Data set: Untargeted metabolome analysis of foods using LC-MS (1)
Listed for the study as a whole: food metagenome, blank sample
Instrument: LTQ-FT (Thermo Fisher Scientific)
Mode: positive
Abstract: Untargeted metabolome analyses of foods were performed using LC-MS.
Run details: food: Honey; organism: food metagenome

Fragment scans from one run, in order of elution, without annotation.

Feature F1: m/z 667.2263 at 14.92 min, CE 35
Mass	Relative
252.7836	14
289.8474	12
324.8943	10
326.0759	26
469.2821	51
487.2363	70
504.6796	43
546.9562	29
558.5502	29
609.2011	35
612.6901	13
630.8576	66
648.4125	74
649.2928	100

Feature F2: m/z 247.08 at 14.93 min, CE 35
Mass	Relative
114.9817	6
117.0409	3
126.9937	3
138.9106	9
145.0601	6
151.0409	3
163.0060	7
168.9706	60
181.0151	9
183.0507	2
186.9969	3
193.0527	5
198.8647	4
201.0099	4
211.0501	20
219.0533	5
228.9756	100

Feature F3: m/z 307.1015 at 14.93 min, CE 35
Mass	Relative
123.0822	17
145.8534	34
161.8492	16
169.1084	14
178.1295	22
192.0355	24
197.1926	24
206.1051	19
208.0664	23
218.1521	15
226.1283	38
232.2069	93
241.7953	27
243.1138	18
246.1776	30
260.2269	42
262.1461	100
271.7091	34
278.2188	12
279.0503	24
280.1432	23
290.1237	74

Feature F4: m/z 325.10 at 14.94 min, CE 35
Mass	Relative
126.8852	6
134.9679	4
144.8795	9
162.8073	17
216.9259	5
229.0773	4
240.9543	6
246.9304	4
252.9407	9
258.0888	3
258.8284	16
271.0383	30
288.3530	25
289.0150	100
307.0136	20

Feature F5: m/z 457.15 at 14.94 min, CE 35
Mass	Relative
206.2385	8
271.0053	11
295.3239	36
321.0437	20
324.9057	10
328.3003	6
345.7321	17
349.2770	6
354.9597	16
363.4373	5
388.4657	12
391.2911	18
403.3596	5
409.2951	22
411.2951	5
413.0060	9
415.0008	5
420.2780	6
421.0263	9
438.1776	100
439.2591	95
447.1364	30

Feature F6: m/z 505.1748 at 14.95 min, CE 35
Mass	Relative
246.7768	8
288.7343	6
290.1068	14
305.8669	5
306.8249	7
308.3095	9
319.3092	5
325.0285	100
325.8741	12
334.1638	7
341.9590	8
343.2422	12
385.2327	6
397.2262	11
415.0387	15
420.1829	4
421.4160	7
445.0352	11
459.1552	11
469.0480	24
486.7100	50
487.4482	25

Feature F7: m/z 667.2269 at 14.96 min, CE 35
Mass	Relative
272.1779	89
289.0725	100
342.0659	56
503.2441	50
568.9365	86
631.6301	81
647.2840	25
648.9755	53
657.5180	66

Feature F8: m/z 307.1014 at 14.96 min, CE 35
Mass	Relative
106.9023	17
144.1346	14
163.0401	5
164.0910	9
169.9406	6
190.0658	5
199.9797	7
212.8668	15
225.1899	25
226.1263	6
230.0084	13
233.9375	5
236.1322	5
243.9905	10
260.1313	92
272.1664	31
280.2655	15
281.0248	19
290.1253	100
292.2005	21

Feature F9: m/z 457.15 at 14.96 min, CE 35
Mass	Relative
241.0700	5
246.1244	18
258.0860	5
259.1410	10
265.0184	5
274.7097	9
277.0612	8
295.0552	35
307.2088	11
313.0628	6
325.0419	41
348.7870	13
391.1983	5
395.4705	5
397.1413	6
409.4109	7
411.4046	13
414.3398	9
420.9562	64
438.4740	94
439.2648	100
440.2649	15

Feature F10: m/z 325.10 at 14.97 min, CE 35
Mass	Relative
126.9284	5
135.0088	3
144.9472	6
162.8567	14
216.9590	4
229.0850	3
240.9043	4
246.9536	3
252.9905	7
258.0721	3
258.8543	14
270.9545	21
288.8272	100
307.0668	15

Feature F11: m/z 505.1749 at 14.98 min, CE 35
Mass	Relative
198.9434	2
254.1818	5
259.7795	10
289.1378	8
290.1003	8
295.1321	4
306.1587	5
307.1231	7
325.0312	100
326.0526	5
328.0478	8
341.9011	7
343.1856	9
349.3002	6
356.2963	4
390.3789	8
416.2950	3
420.2000	10
421.0789	7
486.7088	78
487.4701	14
488.3834	3

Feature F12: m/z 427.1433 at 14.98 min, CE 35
Mass	Relative
180.9765	3
198.9409	17
211.0864	5
228.9239	26
246.9585	31
264.3250	8
265.0283	100
270.9611	4
288.8081	15
307.0909	5
319.1177	6
325.0380	39
331.1113	2
337.1466	5
343.0267	5
353.2183	4
367.0065	3
373.0637	11
382.8526	3
390.7451	11
391.3481	6
408.9828	31
